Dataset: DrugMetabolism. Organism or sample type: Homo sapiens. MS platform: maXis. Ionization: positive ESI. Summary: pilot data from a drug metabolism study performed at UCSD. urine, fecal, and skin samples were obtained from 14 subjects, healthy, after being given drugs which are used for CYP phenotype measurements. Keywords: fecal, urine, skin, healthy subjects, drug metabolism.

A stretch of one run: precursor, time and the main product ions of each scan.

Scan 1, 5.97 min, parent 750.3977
mz: [184.8831, 275.2698, 415.2086, 470.6641, 473.1065, 578.5090, 675.3967, 693.3496, 696.3482, 709.3881, 710.3865, 711.3766, 712.3860, 746.5967]
intensity: [0.10, 0.11, 0.13, 0.11, 0.10, 0.14, 0.11, 0.27, 0.11, 1.00, 0.67, 0.83, 0.20, 0.11]

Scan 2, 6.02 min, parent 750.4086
mz: [82.9338, 135.1058, 159.1154, 216.9212, 229.0368, 349.0537, 401.7551, 693.3420, 698.4223, 707.3043, 709.3827, 710.3862, 711.3801, 712.3814]
intensity: [0.07, 0.08, 0.08, 0.14, 0.07, 0.09, 0.08, 0.08, 0.07, 0.10, 1.00, 0.52, 0.45, 0.17]

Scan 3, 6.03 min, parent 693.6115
mz: [82.9468, 217.1174, 244.0184, 381.2971, 409.3700, 498.3708, 516.7537, 523.3589, 565.2797, 639.3904, 646.4125, 657.4403, 675.6055, 693.6122]
intensity: [0.15, 0.11, 0.10, 0.11, 0.15, 0.12, 0.11, 0.11, 0.11, 0.11, 0.24, 0.11, 0.18, 1.00]

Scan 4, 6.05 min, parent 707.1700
mz: [80.9474, 223.0684, 258.9726, 355.0704, 369.4538, 371.1025, 372.1076, 373.1045, 446.1234, 447.1302, 448.1323, 473.0580, 705.5160, 707.1683]
intensity: [0.03, 0.03, 0.01, 0.03, 0.02, 0.02, 0.04, 0.02, 0.02, 0.02, 0.02, 0.01, 0.01, 1.00]

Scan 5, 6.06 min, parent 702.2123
mz: [223.0622, 225.0433, 281.0511, 285.0090, 298.0762, 341.0197, 344.0078, 355.0674, 357.0709, 371.1021, 372.0997, 373.1007, 429.0905, 445.1226]
intensity: [0.63, 0.35, 0.38, 0.23, 0.21, 0.33, 0.21, 0.79, 0.27, 1.00, 0.29, 0.28, 0.73, 0.51]

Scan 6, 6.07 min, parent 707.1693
mz: [225.0524, 297.0786, 301.0616, 355.0679, 356.0751, 357.0730, 361.0237, 371.0938, 372.1002, 373.0995, 374.0950, 431.0786, 446.1196, 707.1706]
intensity: [0.01, 0.01, 0.01, 0.01, 0.01, 0.01, 0.01, 0.01, 0.02, 0.03, 0.01, 0.01, 0.01, 1.00]

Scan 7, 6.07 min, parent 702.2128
mz: [223.0622, 297.0797, 299.0637, 341.0176, 355.0676, 356.0734, 357.0665, 359.0293, 371.1042, 372.1046, 373.1104, 429.0889, 445.1220, 446.1207]
intensity: [0.51, 0.33, 0.48, 0.38, 0.62, 0.35, 0.26, 0.32, 1.00, 0.24, 0.35, 0.80, 0.42, 0.29]

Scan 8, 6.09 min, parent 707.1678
mz: [268.0061, 285.0230, 355.0676, 371.0947, 371.8513, 372.0955, 418.0923, 430.0737, 438.1775, 476.9838, 627.3203, 705.3589, 705.4772, 707.1679]
intensity: [0.03, 0.04, 0.06, 0.04, 0.04, 0.03, 0.04, 0.03, 0.03, 0.04, 0.03, 0.03, 0.03, 1.00]

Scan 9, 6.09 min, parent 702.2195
mz: [206.8998, 266.9944, 284.2107, 299.0623, 355.0683, 360.0254, 371.0980, 373.1097, 387.7924, 430.0967, 446.1198, 663.4556, 698.4485, 698.4869]
intensity: [0.26, 0.36, 0.27, 0.29, 0.53, 0.28, 1.00, 0.30, 0.26, 0.34, 0.28, 0.43, 0.26, 0.28]

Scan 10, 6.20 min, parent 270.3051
mz: [192.8464, 255.1467, 267.2803]
intensity: [0.40, 0.67, 1.00]

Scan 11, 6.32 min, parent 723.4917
mz: [284.9188, 495.2679, 496.2828, 547.3982, 551.3351, 558.9787, 607.3801, 608.4002, 663.4601, 664.4691, 666.3674, 685.3619, 685.4354, 686.4358]
intensity: [0.05, 0.09, 0.08, 0.06, 0.08, 0.05, 0.09, 0.05, 0.20, 0.07, 0.05, 0.06, 1.00, 0.23]

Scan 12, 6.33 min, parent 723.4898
mz: [439.2007, 495.2617, 496.2647, 551.3284, 552.3294, 607.3909, 608.3954, 663.3834, 663.4474, 664.4534, 665.4644, 685.4341, 686.4340, 687.4725]
intensity: [0.05, 0.09, 0.06, 0.17, 0.11, 0.26, 0.13, 0.05, 0.26, 0.09, 0.06, 1.00, 0.41, 0.05]

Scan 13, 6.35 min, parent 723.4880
mz: [495.2631, 496.2749, 551.3300, 607.3933, 608.3902, 663.4049, 663.4525, 664.4561, 685.4373, 686.4443]
intensity: [0.09, 0.05, 0.21, 0.10, 0.05, 0.08, 0.18, 0.21, 1.00, 0.31]

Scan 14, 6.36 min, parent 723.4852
mz: [495.2704, 551.3296, 607.3911, 608.3873, 663.4495, 664.4548, 685.4346, 686.4409]
intensity: [0.08, 0.06, 0.15, 0.05, 0.17, 0.12, 1.00, 0.27]

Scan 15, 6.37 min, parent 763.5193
mz: [80.9495, 101.0709, 190.9006, 217.0723, 260.8156, 335.1595, 435.7603, 443.9799, 511.7053, 536.3604, 538.7963, 594.8738, 647.5693, 685.4318]
intensity: [0.09, 1.00, 0.10, 0.09, 0.09, 0.11, 0.10, 0.09, 0.09, 0.09, 0.11, 0.10, 0.13, 0.13]

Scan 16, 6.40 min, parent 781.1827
mz: [184.8857, 280.9651, 297.0794, 299.0792, 313.9331, 320.0744, 355.0746, 374.0968, 585.1481, 663.4685, 716.4694, 778.2387, 779.5430, 781.1866]
intensity: [0.06, 0.06, 0.11, 0.07, 0.06, 0.06, 0.12, 0.11, 0.06, 0.10, 0.06, 0.06, 0.09, 1.00]

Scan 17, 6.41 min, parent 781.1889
mz: [287.0161, 297.0850, 302.0562, 355.0708, 356.0683, 359.0285, 371.1032, 372.1083, 373.0992, 429.0994, 431.0898, 445.1267, 505.1076, 781.1893]
intensity: [0.03, 0.04, 0.03, 0.09, 0.07, 0.04, 0.07, 0.05, 0.08, 0.04, 0.04, 0.05, 0.04, 1.00]

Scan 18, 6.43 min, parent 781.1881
mz: [281.0511, 297.0836, 299.0623, 355.0660, 356.0733, 357.0644, 371.1050, 372.1046, 373.0964, 430.0898, 445.1239, 447.1208, 448.1196, 781.1883]
intensity: [0.02, 0.02, 0.04, 0.04, 0.04, 0.03, 0.04, 0.06, 0.07, 0.03, 0.03, 0.02, 0.02, 1.00]

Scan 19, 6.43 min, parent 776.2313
mz: [207.0306, 223.0623, 281.0497, 285.0079, 299.0616, 355.0681, 356.0728, 359.0290, 361.0281, 371.1003, 373.0977, 429.0886, 445.1174, 503.1196]
intensity: [0.20, 0.39, 0.36, 0.21, 0.44, 1.00, 0.16, 0.20, 0.25, 0.58, 0.19, 0.52, 0.31, 0.16]

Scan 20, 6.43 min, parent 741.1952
mz: [149.0455, 239.0949, 281.0514, 299.0610, 341.0193, 355.0716, 359.0305, 360.0282, 361.0234, 415.0362, 429.0914, 503.1083, 504.1101, 685.4400]
intensity: [0.29, 0.51, 0.39, 1.00, 0.29, 0.51, 0.55, 0.38, 0.28, 0.57, 0.69, 0.40, 0.55, 0.42]

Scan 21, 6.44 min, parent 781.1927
mz: [114.0688, 124.0856, 299.0586, 300.0643, 301.0599, 355.0731, 356.0702, 371.1049, 372.0942, 373.0974, 430.0852, 431.0891, 446.1141, 781.1901]
intensity: [0.03, 0.03, 0.06, 0.03, 0.04, 0.07, 0.03, 0.07, 0.03, 0.06, 0.03, 0.05, 0.04, 1.00]

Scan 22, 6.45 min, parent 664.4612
mz: [202.0937, 383.1411, 439.1974, 440.1979, 495.2663, 496.2695, 497.2737, 551.3328, 552.3335, 553.5464, 568.9403, 607.3934, 608.3890, 664.4558]
intensity: [0.13, 0.12, 0.13, 0.16, 0.80, 0.32, 0.14, 0.57, 0.47, 0.12, 0.12, 1.00, 0.20, 0.91]

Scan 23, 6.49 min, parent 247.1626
mz: [98.9588, 107.9627, 124.0855, 125.0745, 142.9926, 165.1134]
intensity: [0.05, 0.12, 1.00, 0.06, 0.04, 0.06]

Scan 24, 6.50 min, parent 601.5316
mz: [80.9461, 164.0284, 196.8664, 210.1480, 250.8178, 254.8222, 256.8296, 376.3303, 425.2229, 435.7782, 437.1613, 458.2225, 508.8011, 601.5265]
intensity: [0.15, 0.09, 0.12, 0.09, 0.13, 0.23, 0.09, 0.09, 0.09, 0.09, 0.14, 0.11, 0.11, 1.00]

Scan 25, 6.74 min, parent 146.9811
mz: [80.9476, 93.9618, 116.9499, 123.9644, 133.9551, 134.9646, 146.9828]
intensity: [0.13, 0.09, 0.06, 1.00, 0.16, 0.05, 0.21]

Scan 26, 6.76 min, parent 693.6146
mz: [187.9402, 190.9694, 214.1544, 287.9166, 332.9671, 459.7097, 471.2365, 530.9302, 539.1028, 563.9753, 671.8968, 675.6074, 691.4945, 693.6053]
intensity: [0.13, 0.12, 0.12, 0.12, 0.12, 0.12, 0.12, 0.12, 0.17, 0.11, 0.11, 0.34, 0.15, 1.00]

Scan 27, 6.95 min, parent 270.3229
mz: [80.9490, 97.1022, 101.0685, 187.9837, 194.9342, 201.9836, 202.0496, 217.8895, 227.2686, 254.2395]
intensity: [0.93, 0.80, 0.65, 0.65, 0.72, 0.68, 1.00, 0.57, 0.90, 0.60]

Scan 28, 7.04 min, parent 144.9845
mz: [103.9555, 105.9528, 115.9597, 117.9803, 118.9662, 121.9655, 123.9635, 126.9690, 131.9149, 131.9594, 134.0310]
intensity: [0.20, 0.06, 0.06, 0.04, 0.06, 1.00, 0.08, 0.08, 0.05, 0.30, 0.05]

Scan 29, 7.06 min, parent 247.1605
mz: [82.9465, 124.0858, 125.0887, 129.9394, 135.1210, 148.0835, 188.9831, 207.1411, 224.0019, 247.1644]
intensity: [0.06, 1.00, 0.12, 0.06, 0.07, 0.10, 0.06, 0.05, 0.06, 0.24]

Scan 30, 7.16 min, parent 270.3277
mz: [187.9895, 242.1233]
intensity: [0.93, 1.00]

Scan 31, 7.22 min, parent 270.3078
mz: [80.9616, 82.9439, 184.2034, 186.2196, 254.1493, 254.2408]
intensity: [0.32, 0.40, 0.20, 1.00, 0.42, 0.22]

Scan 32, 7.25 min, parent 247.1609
mz: [80.9484, 124.0857, 125.0858, 165.1108, 206.1370]
intensity: [0.05, 1.00, 0.15, 0.13, 0.06]

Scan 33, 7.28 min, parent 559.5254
mz: [107.9663, 139.9654, 206.8944, 235.8620, 237.1248, 263.8640, 290.7952, 373.9270, 386.7850, 474.2109, 556.2944, 556.5275, 557.4260, 559.5179]
intensity: [0.19, 0.10, 0.11, 0.11, 0.12, 0.11, 0.09, 0.09, 0.09, 0.09, 0.11, 0.10, 0.09, 1.00]

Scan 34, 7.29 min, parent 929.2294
mz: [182.9770, 208.8853, 241.0879, 254.8203, 255.9315, 445.1123, 457.1330, 479.7754, 497.9369, 794.7471, 884.6317, 925.3655, 926.5400, 929.2267]
intensity: [0.14, 0.12, 0.12, 0.12, 0.12, 0.12, 0.19, 0.12, 0.12, 0.12, 0.14, 0.15, 0.14, 1.00]

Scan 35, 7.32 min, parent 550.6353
mz: [226.9442, 241.9729, 276.8813, 286.0526, 297.3396, 298.3518, 299.3600, 300.9711, 326.9202, 377.0745, 439.2068, 500.9237, 508.7640, 550.6288]
intensity: [0.07, 0.04, 0.06, 0.05, 0.04, 0.09, 0.07, 0.04, 0.04, 0.04, 0.04, 0.04, 0.06, 1.00]

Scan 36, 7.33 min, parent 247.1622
mz: [80.9475, 91.9432, 124.0862, 125.0871, 149.0864, 247.1650]
intensity: [0.09, 0.06, 1.00, 0.07, 0.04, 0.24]

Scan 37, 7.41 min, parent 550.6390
mz: [78.0904, 90.9772, 175.0388, 177.0357, 184.8841, 206.8829, 226.9521, 231.0733, 238.8445, 287.9049, 289.9070, 298.3452, 299.3418, 501.7809]
intensity: [0.44, 1.00, 0.48, 0.47, 0.73, 0.43, 0.71, 0.37, 0.52, 0.43, 0.35, 0.90, 0.38, 0.41]

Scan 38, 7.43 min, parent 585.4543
mz: [158.9604, 187.9442, 190.9246, 195.8151, 216.9251, 242.8519, 313.3494, 362.9164, 455.8103, 472.7840, 501.3561, 541.6863, 583.3735, 585.4469]
intensity: [0.30, 0.30, 0.27, 0.30, 0.51, 0.37, 0.37, 0.30, 0.30, 0.29, 0.25, 0.26, 0.29, 1.00]

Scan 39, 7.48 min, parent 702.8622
mz: [90.9757, 158.9609, 174.9353, 226.9505, 291.9016, 294.8725, 362.9305, 366.1402, 368.8801, 430.9100, 488.3138, 498.8857, 566.8804, 634.8804]
intensity: [0.26, 0.88, 0.10, 1.00, 0.20, 0.13, 0.15, 0.10, 0.10, 0.45, 0.10, 0.15, 0.21, 0.15]

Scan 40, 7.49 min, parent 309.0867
mz: [90.9744, 146.0798, 188.9856, 196.9855, 227.0340, 228.0200, 229.0105, 240.9127, 251.0392, 268.0609, 269.0634, 270.0583, 284.0594, 309.0830]
intensity: [0.09, 0.07, 0.08, 0.13, 0.09, 0.10, 0.15, 0.08, 0.15, 1.00, 0.14, 0.19, 0.07, 0.22]

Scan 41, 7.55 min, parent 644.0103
mz: [159.0905, 188.9101, 216.9142, 230.8957, 250.8996, 318.8676, 398.7576, 439.8080, 507.2801, 577.1368, 622.6720, 640.3709, 640.9964, 644.0117]
intensity: [0.08, 0.07, 0.05, 0.06, 0.06, 0.05, 0.06, 0.05, 0.08, 0.07, 0.07, 0.11, 0.08, 1.00]

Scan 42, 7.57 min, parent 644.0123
mz: [169.9472, 170.9305, 178.8821, 264.8736, 292.8719, 336.9430, 392.8501, 440.8864, 448.8289, 503.7561, 528.8549, 562.8044, 603.1368, 644.0115]
intensity: [0.09, 0.06, 0.08, 0.08, 0.09, 0.06, 0.07, 0.08, 0.07, 0.06, 0.09, 0.07, 0.07, 1.00]
